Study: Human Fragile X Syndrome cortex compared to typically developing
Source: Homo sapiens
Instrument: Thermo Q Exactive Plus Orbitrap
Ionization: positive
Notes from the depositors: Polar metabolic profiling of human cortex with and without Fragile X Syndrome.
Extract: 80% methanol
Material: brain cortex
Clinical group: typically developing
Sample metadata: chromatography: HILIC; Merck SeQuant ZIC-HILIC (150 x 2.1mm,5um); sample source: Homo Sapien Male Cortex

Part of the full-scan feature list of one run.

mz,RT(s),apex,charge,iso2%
105.074,524,3.3e6,1,-
106.050,524,2.9e6,-,-
86.061,526,2.3e7,1,-
84.045,526,1.3e7,-,-
399.144,526,1.9e6,1,-
158.117,527,1.6e7,-,-
159.076,527,4.3e6,-,-
86.061,528,2.2e7,1,-
216.063,528,5.0e6,1,-
292.058,528,1.4e6,1,-
238.045,528,1.3e6,-,-
198.053,528,8.0e5,-,-
123.055,530,1.2e6,-,-
367.139,530,1.1e6,1,-
184.065,530,9.9e5,-,-
262.050,531,2.8e6,-,-
86.097,531,9.3e5,-,-
184.073,533,1.4e8,1,1
95.086,533,4.9e6,1,-
206.055,533,1.0e6,-,-
125.000,533,7.3e5,-,-
158.118,534,1.9e7,1,-
141.091,534,7.7e5,-,-
148.060,536,6.9e7,1,1
178.123,536,2.2e6,1,-
176.055,537,1.1e7,1,-
158.045,537,5.4e6,1,-
102.055,537,4.9e6,1,-
106.050,537,3.7e6,1,-
88.040,537,3.5e6,-,-
198.037,537,1.6e6,1,-
285.119,537,8.0e5,-,-
134.045,538,1.1e7,1,1
113.071,538,1.4e6,-,-
116.034,538,1.3e6,-,-
159.076,540,1.5e7,1,1
156.077,541,6.2e7,1,-
110.072,541,1.8e7,1,-
176.103,541,1.3e7,1,-
118.061,541,7.3e6,1,-
198.085,541,9.9e5,-,-
241.129,543,2.9e7,1,1
223.119,543,4.7e6,1,-
114.066,543,2.8e6,-,-
224.103,543,1.1e6,1,-
93.045,543,9.2e5,-,-
489.114,545,1.1e6,-,-
428.036,545,6.6e5,-,-
118.086,548,6.2e6,-,-
232.129,554,6.3e6,1,-
192.032,554,4.5e6,1,5
245.113,554,2.8e6,1,-
276.119,554,1.3e6,1,-
146.027,557,2.3e6,1,5
263.013,566,7.0e5,-,-
262.103,567,6.7e5,1,-
231.097,569,1.1e6,1,-
241.031,572,4.8e6,1,9
130.050,572,2.3e6,-,-
142.026,573,2.0e6,-,-
247.129,576,7.0e5,1,-
213.098,577,8.6e5,-,-
104.107,586,6.3e6,-,-
290.146,586,6.6e5,-,-
335.073,588,1.2e6,1,-
233.113,590,3.1e6,1,-
223.075,592,7.9e6,1,5
88.022,592,8.4e5,-,-
104.107,593,1.0e8,-,-
74.097,595,5.2e6,-,-
88.076,596,3.2e6,-,-
104.103,599,1.8e6,-,-
88.076,601,3.3e6,-,-
104.107,603,3.0e8,1,-
205.155,603,1.3e6,-,-
308.091,603,1.3e6,1,-
203.052,605,3.3e6,1,-
105.104,606,1.4e6,-,-
104.107,608,3.0e8,1,-
710.077,608,7.5e5,-,-
327.080,609,2.4e6,1,-
104.107,611,3.4e8,1,-
343.053,611,6.6e5,1,-
104.111,613,2.4e6,-,-
308.127,615,7.5e5,-,-
427.095,616,3.0e6,-,-
350.155,619,1.8e6,1,-
104.111,619,1.1e6,-,-
305.098,621,5.8e6,1,2
148.060,621,3.3e6,1,-
104.107,622,1.6e8,-,-
366.150,622,1.6e6,1,-
175.144,622,1.1e6,1,-
131.086,623,7.6e5,-,-
203.150,635,1.2e7,1,-
118.086,635,7.6e6,-,-
74.097,635,5.2e6,-,-
183.078,635,3.0e6,-,-
113.108,635,2.4e6,-,-
157.080,637,1.8e6,-,-
